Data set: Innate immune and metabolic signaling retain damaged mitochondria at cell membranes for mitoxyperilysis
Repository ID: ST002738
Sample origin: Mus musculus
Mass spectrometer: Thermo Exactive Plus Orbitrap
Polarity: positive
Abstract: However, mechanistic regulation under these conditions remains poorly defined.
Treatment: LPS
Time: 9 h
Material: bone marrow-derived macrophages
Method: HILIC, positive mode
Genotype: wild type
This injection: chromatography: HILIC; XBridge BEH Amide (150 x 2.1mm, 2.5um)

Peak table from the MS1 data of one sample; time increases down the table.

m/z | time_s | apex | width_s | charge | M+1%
74.1031 | 5 | 3.3e5 | 37 | - | -
266.2576 | 5 | 3.2e5 | 9 | - | -
67.0291 | 7 | 2.8e6 | 9 | - | -
179.0923 | 7 | 2.7e6 | 9 | - | -
139.0737 | 7 | 2.1e6 | 11 | - | -
119.0813 | 7 | 1.8e6 | 9 | - | -
161.0818 | 7 | 1.4e6 | 9 | - | -
107.0602 | 7 | 1.3e6 | 9 | - | -
98.0473 | 7 | 1.3e6 | 9 | - | -
137.0945 | 7 | 1.2e6 | 9 | - | -
86.0836 | 7 | 1.2e6 | 11 | - | -
136.0866 | 7 | 1.2e6 | 11 | - | -
103.0863 | 7 | 9.7e5 | 9 | - | -
202.1082 | 7 | 8.0e5 | 11 | - | -
87.0551 | 7 | 7.0e5 | 9 | - | -
99.0789 | 7 | 6.3e5 | 9 | - | -
117.0656 | 7 | 2.7e5 | 16 | - | -
184.1805 | 12 | 1.3e6 | 57 | - | -
183.1619 | 12 | 8.5e5 | 11 | - | -
75.1025 | 12 | 4.3e5 | 25 | - | -
239.1052 | 12 | 2.3e5 | 18 | - | -
71.0685 | 14 | 1.3e6 | 39 | - | -
159.1489 | 14 | 1.2e6 | 43 | - | -
266.2582 | 14 | 4.0e5 | 48 | - | -
74.1130 | 21 | 4.2e5 | 14 | - | -
124.0505 | 34 | 1.1e6 | 27 | - | -
112.0504 | 43 | 2.7e6 | 59 | - | -
145.1221 | 43 | 9.3e5 | 59 | - | -
96.0681 | 43 | 5.2e5 | 29 | - | -
111.0664 | 43 | 4.7e5 | 63 | - | -
124.0505 | 46 | 9.7e5 | 16 | - | -
269.2467 | 59 | 2.9e6 | 25 | - | -
136.0868 | 59 | 2.7e6 | 25 | - | -
120.0555 | 59 | 1.9e6 | 25 | - | -
124.0764 | 59 | 1.8e6 | 29 | - | -
138.0660 | 59 | 1.5e6 | 29 | - | -
238.1544 | 59 | 8.0e5 | 25 | - | -
126.0932 | 59 | 6.1e5 | 32 | - | -
269.1375 | 59 | 5.0e5 | 54 | - | -
257.1892 | 59 | 4.9e5 | 29 | - | -
150.0898 | 59 | 2.7e5 | 54 | - | -
241.1580 | 59 | 2.5e5 | 27 | - | -
238.2271 | 61 | 3.5e6 | 68 | - | -
213.1957 | 61 | 2.2e6 | 11 | - | -
115.1229 | 61 | 2.1e6 | 9 | - | -
223.2164 | 61 | 2.0e6 | 11 | - | -
197.2009 | 61 | 1.5e6 | 11 | - | -
157.1778 | 61 | 1.4e6 | 11 | - | -
281.2691 | 61 | 1.3e6 | 11 | - | -
127.1309 | 61 | 1.3e6 | 11 | - | -
146.1538 | 61 | 1.3e6 | 11 | - | -
185.1146 | 61 | 1.3e6 | 11 | - | -
74.0797 | 61 | 1.1e6 | 14 | - | -
196.1887 | 61 | 1.0e6 | 11 | - | -
145.1415 | 61 | 9.9e5 | 11 | - | -
266.2583 | 61 | 9.2e5 | 11 | - | -
183.1853 | 61 | 9.1e5 | 11 | - | -
153.1465 | 61 | 9.0e5 | 11 | - | -
251.2474 | 61 | 8.8e5 | 18 | - | -
252.2063 | 61 | 8.6e5 | 11 | - | -
183.1683 | 61 | 8.4e5 | 11 | - | -
185.2010 | 61 | 8.3e5 | 11 | - | -
249.2318 | 61 | 8.2e5 | 11 | - | -
292.2738 | 61 | 8.2e5 | 11 | - | -
182.1901 | 61 | 7.7e5 | 11 | - | -
158.1367 | 61 | 7.7e5 | 23 | - | -
305.2689 | 61 | 7.5e5 | 18 | - | -
146.1731 | 61 | 7.4e5 | 11 | - | -
194.1649 | 61 | 7.2e5 | 20 | - | -
225.2068 | 61 | 7.2e5 | 23 | - | -
184.1523 | 61 | 6.7e5 | 11 | - | -
158.1173 | 61 | 6.7e5 | 68 | - | -
318.2892 | 61 | 6.3e5 | 32 | - | -
88.1120 | 61 | 6.2e5 | 11 | - | -
227.2476 | 61 | 6.0e5 | 14 | - | -
158.1731 | 61 | 5.9e5 | 16 | - | -
209.9975 | 61 | 5.5e5 | 20 | - | -
280.2374 | 61 | 5.4e5 | 14 | - | -
126.1105 | 61 | 5.3e5 | 25 | - | -
74.1029 | 61 | 5.0e5 | 18 | - | -
112.1119 | 61 | 4.9e5 | 14 | - | -
207.1682 | 61 | 4.5e5 | 41 | - | -
140.1198 | 61 | 4.3e5 | 23 | - | -
277.2629 | 61 | 4.1e5 | 32 | - | -
320.3049 | 61 | 3.9e5 | 20 | - | -
198.1962 | 61 | 3.9e5 | 20 | - | -
260.2113 | 61 | 3.9e5 | 20 | - | -
74.0897 | 61 | 3.8e5 | 29 | - | -
226.2272 | 61 | 3.4e5 | 38 | - | -
306.2529 | 61 | 3.3e5 | 18 | - | -
278.2218 | 61 | 3.3e5 | 59 | - | -
229.1904 | 61 | 3.2e5 | 36 | - | -
124.0992 | 61 | 3.2e5 | 90 | - | -
131.1622 | 61 | 2.9e5 | 36 | - | -
129.1465 | 61 | 2.7e5 | 59 | - | -
210.1678 | 61 | 2.6e5 | 11 | - | -
201.2323 | 61 | 2.5e5 | 16 | - | -
205.1696 | 61 | 2.5e5 | 11 | - | -
158.1537 | 61 | 2.5e5 | 47 | - | -
242.2835 | 61 | 2.4e5 | 100 | - | -
273.2316 | 61 | 2.3e5 | 50 | - | -
196.1442 | 61 | 2.3e5 | 57 | - | -
97.0759 | 64 | 3.4e6 | 9 | - | -
126.1024 | 64 | 3.3e6 | 9 | - | -
87.0916 | 64 | 3.1e6 | 9 | - | -
103.0865 | 64 | 3.1e6 | 11 | - | -
112.0868 | 64 | 2.7e6 | 14 | - | -
110.0711 | 64 | 2.6e6 | 20 | - | -
137.0820 | 64 | 2.4e6 | 16 | - | -
87.0552 | 64 | 2.4e6 | 14 | - | -
151.0976 | 64 | 2.0e6 | 14 | - | -
138.1024 | 64 | 1.7e6 | 25 | - | -
165.1132 | 64 | 1.5e6 | 14 | - | -
168.0958 | 64 | 1.5e6 | 18 | - | -
86.0837 | 64 | 1.5e6 | 14 | - | -
149.0946 | 64 | 1.4e6 | 25 | - | -
76.0392 | 64 | 1.3e6 | 27 | - | -
99.0915 | 64 | 1.3e6 | 9 | - | -
113.0708 | 64 | 1.2e6 | 63 | - | -
181.1081 | 64 | 1.1e6 | 16 | - | -
178.1085 | 64 | 1.1e6 | 14 | - | -
152.0452 | 64 | 1.0e6 | 14 | - | -
69.0447 | 64 | 8.9e5 | 16 | - | -
125.0707 | 64 | 8.9e5 | 14 | - | -
128.1180 | 64 | 8.7e5 | 9 | - | -
180.0958 | 64 | 8.6e5 | 29 | - | -
79.0290 | 64 | 8.2e5 | 25 | - | -
190.1084 | 64 | 8.0e5 | 20 | - | -
115.0501 | 64 | 7.9e5 | 32 | - | -
140.1180 | 64 | 7.9e5 | 23 | - | -
154.0972 | 64 | 7.7e5 | 32 | - | -
121.0634 | 64 | 7.3e5 | 29 | - | -
96.0555 | 64 | 7.2e5 | 27 | - | -
124.0505 | 64 | 7.2e5 | 11 | - | -
139.0976 | 64 | 6.7e5 | 16 | - | -
243.1346 | 64 | 6.5e5 | 16 | - | -
84.0443 | 64 | 6.4e5 | 32 | - | -
124.1230 | 64 | 6.4e5 | 23 | - | -
72.0443 | 64 | 6.2e5 | 34 | - | -
175.0976 | 64 | 5.9e5 | 16 | - | -
109.0759 | 64 | 5.8e5 | 16 | - | -
177.1132 | 64 | 5.5e5 | 20 | - | -
197.1030 | 64 | 5.4e5 | 18 | - | -
100.0868 | 64 | 5.2e5 | 20 | - | -
128.0816 | 64 | 5.1e5 | 16 | - | -
115.0864 | 64 | 5.1e5 | 11 | - | -
142.0973 | 64 | 5.0e5 | 29 | - | -
220.1188 | 64 | 5.0e5 | 14 | - | -
152.0816 | 64 | 4.8e5 | 23 | - | -
61.0479 | 64 | 4.7e5 | 32 | - | -
204.1240 | 64 | 4.6e5 | 11 | - | -
229.1581 | 64 | 4.4e5 | 23 | - | -
141.0850 | 64 | 4.1e5 | 34 | - | -
109.1011 | 64 | 3.9e5 | 29 | - | -
148.0867 | 64 | 3.8e5 | 18 | - | -
153.0894 | 64 | 3.8e5 | 20 | - | -
75.0552 | 64 | 3.8e5 | 23 | - | -
144.0766 | 64 | 3.6e5 | 18 | - | -
282.1802 | 64 | 3.5e5 | 23 | - | -
123.1148 | 64 | 3.4e5 | 20 | - | -
114.0661 | 64 | 3.2e5 | 86 | - | -
206.1033 | 64 | 2.9e5 | 20 | - | -
86.0792 | 64 | 2.9e5 | 14 | - | -
82.0418 | 64 | 2.9e5 | 23 | - | -
68.0368 | 64 | 2.6e5 | 45 | - | -
158.1289 | 64 | 2.6e5 | 32 | - | -
259.2048 | 64 | 2.5e5 | 32 | - | -
127.0751 | 64 | 2.5e5 | 23 | - | -
139.1116 | 64 | 2.3e5 | 36 | - | -
139.0024 | 64 | 2.3e5 | 23 | - | -
123.0916 | 64 | 2.3e5 | 52 | - | -
183.1620 | 66 | 1.2e6 | 20 | - | -
234.1959 | 66 | 7.9e5 | 14 | - | -
187.1802 | 66 | 6.1e5 | 18 | - | -
209.1775 | 66 | 5.3e5 | 16 | - | -
266.2218 | 66 | 4.2e5 | 16 | - | -
316.2736 | 66 | 3.5e5 | 34 | - | -
174.2043 | 66 | 3.1e5 | 23 | - | -
263.2221 | 66 | 2.8e5 | 47 | - | -
293.2689 | 66 | 2.7e5 | 23 | - | -
197.1840 | 66 | 2.7e5 | 63 | - | -
165.0769 | 68 | 1.9e6 | 16 | - | -
164.1010 | 68 | 1.0e6 | 27 | - | -
95.0239 | 68 | 6.4e5 | 61 | - | -
162.0898 | 68 | 4.8e5 | 29 | - | -
97.0634 | 68 | 4.4e5 | 23 | - | -
187.1260 | 68 | 4.3e5 | 133 | - | -
155.1064 | 68 | 3.2e5 | 23 | - | -
255.1736 | 68 | 2.8e5 | 25 | - | -
200.0927 | 68 | 2.7e5 | 20 | - | -
143.1065 | 68 | 2.5e5 | 23 | - | -
111.1167 | 68 | 2.5e5 | 36 | - | -
164.0929 | 68 | 2.5e5 | 23 | - | -
69.0699 | 68 | 2.3e5 | 23 | - | -
137.0946 | 71 | 3.5e6 | 16 | 1 | 6
101.0960 | 71 | 2.3e6 | 59 | - | -
122.0712 | 71 | 2.2e6 | 61 | - | -
74.0600 | 71 | 1.7e6 | 27 | - | -
126.0660 | 71 | 1.7e6 | 25 | - | -
166.0973 | 71 | 1.3e6 | 29 | - | -
